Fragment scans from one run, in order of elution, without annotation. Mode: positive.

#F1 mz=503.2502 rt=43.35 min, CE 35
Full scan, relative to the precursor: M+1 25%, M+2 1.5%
strong (>30%): 486.256 342.141 324.234 323.105
medium (5-30%): 494.942 489.479 487.182 485.443 481.748 480.907 468.029 459.189 453.185 444.317 438.494 424.362 374.998 373.343 369.398 356.939 339.201 337.262 336.052 331.355 326.319 312.202 311.328 303.289 300.271 236.251 231.275 200.100 193.037 191.191 185.910 184.114

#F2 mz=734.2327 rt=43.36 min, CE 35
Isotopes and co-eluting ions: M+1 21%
strong (>30%): 690.257 651.166
medium (5-30%): 716.339 420.303
weak (<5%): 602.272

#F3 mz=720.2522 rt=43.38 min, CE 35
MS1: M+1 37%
strong (>30%): 588.274 570.302 420.242 270.166
medium (5-30%): 702.374 487.167 409.186 402.321 384.247 301.114 288.241
weak (<5%): 505.239 469.258 343.141 252.176 246.140

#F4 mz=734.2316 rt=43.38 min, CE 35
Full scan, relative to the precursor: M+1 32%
strong (>30%): 690.240 651.217
medium (5-30%): 420.287
weak (<5%): 716.332

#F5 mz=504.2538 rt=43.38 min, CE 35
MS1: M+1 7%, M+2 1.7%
strong (>30%): 486.326
medium (5-30%): 495.386 489.111 487.436 476.440 468.396 461.354 460.376 459.275 451.950 443.469 442.183 438.878 435.443 391.411 379.129 373.322 342.236 341.294 337.206 324.221 271.224 254.146 214.154 190.037
weak (<5%): 448.870 375.249 310.197 309.364 243.141 226.799

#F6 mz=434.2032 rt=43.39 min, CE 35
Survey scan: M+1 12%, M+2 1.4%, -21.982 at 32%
strong (>30%): 416.226
medium (5-30%): 415.385 397.951 389.099 387.774 380.291 368.185 338.347 337.019 314.249 313.177 248.939 227.132
weak (<5%): 425.777 420.075 402.236 379.269 375.417 374.452 341.327 318.887

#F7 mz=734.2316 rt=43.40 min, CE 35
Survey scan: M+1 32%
strong (>30%): 690.291 651.245
weak (<5%): 716.225 691.295 420.238

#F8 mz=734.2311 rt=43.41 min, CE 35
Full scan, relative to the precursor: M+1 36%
strong (>30%): 690.283 651.201
medium (5-30%): 716.151 420.339

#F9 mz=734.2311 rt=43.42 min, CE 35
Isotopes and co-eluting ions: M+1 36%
strong (>30%): 690.293 651.224
weak (<5%): 716.242 691.258 420.302

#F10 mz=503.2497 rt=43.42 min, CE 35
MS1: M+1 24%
strong (>30%): 486.494 467.494 342.336 324.182 323.358
medium (5-30%): 496.282 494.679 489.377 487.355 469.156 461.236 458.473 440.507 438.386 418.399 403.339 398.290 373.248 369.336 357.169 345.329 344.254 343.301 341.665 336.136 335.266 320.171 287.284 278.975 268.043 251.301 230.209 209.023 187.200 178.048 176.127

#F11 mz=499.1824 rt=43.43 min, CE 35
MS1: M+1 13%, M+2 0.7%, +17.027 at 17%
strong (>30%): 481.311 480.266
medium (5-30%): 455.398 454.169 452.348
weak (<5%): 453.275 435.341 413.356 368.358 313.337 285.019

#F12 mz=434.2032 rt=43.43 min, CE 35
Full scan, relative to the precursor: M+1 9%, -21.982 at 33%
strong (>30%): 416.257 415.402 398.275 368.151
medium (5-30%): 419.931 397.295 390.391 389.285 380.153 342.334 337.231 332.088 314.336 272.171 244.006
weak (<5%): 406.486 404.407 384.861 358.118 344.312 338.364 315.141 284.838 276.697 274.145 186.084 133.044

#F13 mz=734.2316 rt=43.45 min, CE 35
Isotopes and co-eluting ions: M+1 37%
strong (>30%): 690.278 651.245
medium (5-30%): 716.253 691.340
weak (<5%): 420.353

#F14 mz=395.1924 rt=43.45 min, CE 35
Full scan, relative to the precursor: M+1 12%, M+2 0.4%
strong (>30%): 377.133 351.205
medium (5-30%): 376.364 359.161 249.046 230.945 147.087
weak (<5%): 385.149 372.671 367.385 291.147 243.077 237.192 229.112 127.080

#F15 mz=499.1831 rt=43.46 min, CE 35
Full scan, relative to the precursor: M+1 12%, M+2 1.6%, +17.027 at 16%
strong (>30%): 481.302 480.295
medium (5-30%): 482.211 463.361 455.104 453.392 452.542 451.262 367.292 332.219
weak (<5%): 471.411 461.768 445.427 437.431 418.798 322.138 318.286 303.318

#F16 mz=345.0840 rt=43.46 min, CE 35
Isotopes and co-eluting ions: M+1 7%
strong (>30%): 241.077

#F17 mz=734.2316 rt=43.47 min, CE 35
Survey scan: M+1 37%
strong (>30%): 692.274 691.252 652.219
medium (5-30%): 717.255 653.241 651.354
weak (<5%): 420.299

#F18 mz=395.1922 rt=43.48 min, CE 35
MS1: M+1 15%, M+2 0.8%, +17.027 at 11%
strong (>30%): 377.193 376.415 351.259
medium (5-30%): 378.219 367.333 357.119 340.982 330.905 326.864 309.082 279.183 249.058 232.285 231.034 227.138 146.835
weak (<5%): 363.407 315.724 268.113 261.887 128.014

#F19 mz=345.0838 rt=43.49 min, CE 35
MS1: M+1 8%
strong (>30%): 241.055
weak (<5%): 271.157

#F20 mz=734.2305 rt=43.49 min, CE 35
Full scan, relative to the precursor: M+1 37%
strong (>30%): 692.395 691.220 652.227
medium (5-30%): 717.223 653.267 651.333
weak (<5%): 718.306 420.303

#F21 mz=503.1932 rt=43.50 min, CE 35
strong (>30%): 485.125 459.224 341.053 323.111
medium (5-30%): 487.654 465.464 457.275 429.151 417.307 416.405 411.326 369.323 356.327 340.191 331.277 311.299 299.288 243.254 209.239 175.042 170.216 161.014
weak (<5%): 444.657 360.848 273.148

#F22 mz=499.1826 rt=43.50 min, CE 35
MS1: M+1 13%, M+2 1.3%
strong (>30%): 481.380 480.370
medium (5-30%): 471.529 470.423 463.297 455.326 453.327 452.435 434.459 303.186
weak (<5%): 462.535 425.912 352.706 276.091

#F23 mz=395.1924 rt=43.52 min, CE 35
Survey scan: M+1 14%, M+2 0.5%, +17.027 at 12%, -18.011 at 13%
strong (>30%): 376.971 351.120
medium (5-30%): 386.206 366.121 363.300 358.993 249.123 231.052 146.919
weak (<5%): 341.195 309.294 291.164 255.059 233.082

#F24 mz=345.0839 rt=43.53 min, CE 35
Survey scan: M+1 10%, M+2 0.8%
strong (>30%): 241.056

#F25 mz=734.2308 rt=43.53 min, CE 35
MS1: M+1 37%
strong (>30%): 692.280 691.246 652.188
medium (5-30%): 717.246 653.227 651.316

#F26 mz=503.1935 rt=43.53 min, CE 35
strong (>30%): 485.232 340.291 323.151 311.223
medium (5-30%): 486.528 484.441 467.334 459.187 458.534 457.371 425.335 415.048 341.230 329.315 327.107 300.091 291.330 255.169 209.095 174.910 169.047 161.122

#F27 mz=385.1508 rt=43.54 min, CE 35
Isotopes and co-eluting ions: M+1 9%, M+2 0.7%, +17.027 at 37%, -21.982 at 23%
strong (>30%): 367.368 339.126 325.169 295.215 223.174 177.021
medium (5-30%): 349.316 338.391 323.264
weak (<5%): 369.097 356.379 355.162 341.034 330.981 277.257 267.321 264.991 217.146 215.104

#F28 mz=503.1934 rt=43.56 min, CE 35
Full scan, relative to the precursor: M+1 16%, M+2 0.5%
strong (>30%): 459.274 323.213
medium (5-30%): 485.284 484.300 461.267 456.873 441.341 433.212 426.148 378.922 340.845 325.155 311.000 271.187 253.263 209.269
weak (<5%): 495.035 417.073 413.320 375.973 371.364 309.316 296.786 291.236 279.104 251.024 229.127 225.272 204.178 187.017 161.002

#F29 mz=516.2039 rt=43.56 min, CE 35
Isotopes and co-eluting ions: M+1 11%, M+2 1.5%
strong (>30%): 387.168
medium (5-30%): 441.247
weak (<5%): 498.461

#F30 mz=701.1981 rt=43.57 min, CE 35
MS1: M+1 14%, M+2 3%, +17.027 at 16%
strong (>30%): 682.337 310.231
medium (5-30%): 690.688 689.435 683.363 673.330 665.418 664.555 663.507 661.688 657.551 655.447 619.229 581.379 565.454 542.612 538.402 528.924 525.464 508.209 492.760 472.493 466.729 414.115 375.171 338.136 309.229 301.185 298.208 252.237 234.948
weak (<5%): 658.859 656.158 635.310 593.274 377.940

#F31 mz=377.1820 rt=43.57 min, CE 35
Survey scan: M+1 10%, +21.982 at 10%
strong (>30%): 359.084
medium (5-30%): 368.406 345.154 341.995 341.006 333.206 311.105 305.030 302.253 297.136 231.118 151.040
weak (<5%): 362.279 334.273 331.174 321.025 316.761 287.697 272.052 251.919 245.060

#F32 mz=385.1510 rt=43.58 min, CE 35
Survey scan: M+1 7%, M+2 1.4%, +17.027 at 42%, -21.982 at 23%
strong (>30%): 367.179 339.083 325.155 295.274 223.161 177.039
medium (5-30%): 376.378 369.989 357.267 355.235 354.178 349.105 327.058 281.203 265.091 195.171
weak (<5%): 353.258 351.229 337.247 245.019 239.087 231.147 211.134 174.912

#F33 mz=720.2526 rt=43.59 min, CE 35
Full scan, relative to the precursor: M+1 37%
strong (>30%): 588.309 570.270 420.230 270.191
medium (5-30%): 702.384 589.267 571.335 487.228 421.334 402.245 384.226 301.109 288.178 271.180 252.217
weak (<5%): 409.179 403.362 343.234 302.205 272.251 246.208

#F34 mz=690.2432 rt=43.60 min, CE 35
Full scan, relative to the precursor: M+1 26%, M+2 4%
strong (>30%): 558.221 420.286 288.151
medium (5-30%): 540.406 271.078 270.143
weak (<5%): 402.198

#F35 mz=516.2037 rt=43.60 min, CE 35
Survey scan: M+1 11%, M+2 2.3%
strong (>30%): 387.198
medium (5-30%): 441.297
weak (<5%): 498.457 370.140

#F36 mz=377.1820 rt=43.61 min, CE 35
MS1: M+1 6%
strong (>30%): 359.147 231.044
medium (5-30%): 349.254 347.027 345.197 341.297 340.347 333.250 332.152 323.251 315.312 313.266 289.160 255.236
weak (<5%): 362.118 354.865 351.141 343.184 317.228 311.320 302.355 271.071 227.145 205.047 167.180

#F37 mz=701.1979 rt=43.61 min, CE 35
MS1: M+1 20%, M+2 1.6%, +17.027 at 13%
strong (>30%): 683.428 682.295 310.207 309.165
medium (5-30%): 670.339 668.603 664.749 656.898 639.487 634.329 626.910 625.114 580.022 579.226 568.240 545.411 543.315 538.449 532.198 525.404 524.359 522.414 520.294 508.208 502.186 490.798 488.587 403.951 378.000 362.109 361.076 345.066 344.150 314.876 262.132 199.119

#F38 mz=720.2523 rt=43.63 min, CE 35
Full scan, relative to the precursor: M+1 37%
strong (>30%): 588.280 570.266 420.236 270.168
medium (5-30%): 702.383 589.345 571.387 487.196 421.346 409.238 402.250 384.245 301.154 288.168 271.209 252.091
weak (<5%): 505.194 403.222 343.255 272.272 246.195

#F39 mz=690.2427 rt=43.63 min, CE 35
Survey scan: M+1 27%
strong (>30%): 558.295 420.278 288.192
medium (5-30%): 540.318 271.177 270.140
weak (<5%): 402.341 345.187

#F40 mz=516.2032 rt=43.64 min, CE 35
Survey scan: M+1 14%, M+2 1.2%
strong (>30%): 387.206
medium (5-30%): 497.292 441.203
weak (<5%): 498.304 370.177 284.230

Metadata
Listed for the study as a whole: Petroselinum crispum, blank sample
Acquired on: LTQ-FT (Thermo Fisher Scientific)
This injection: organism: Petroselinum crispum; treatment: cultivation shelf grown; tissue: shoot; cultivar: Paramount
Title: LC-MS analysis of parsley
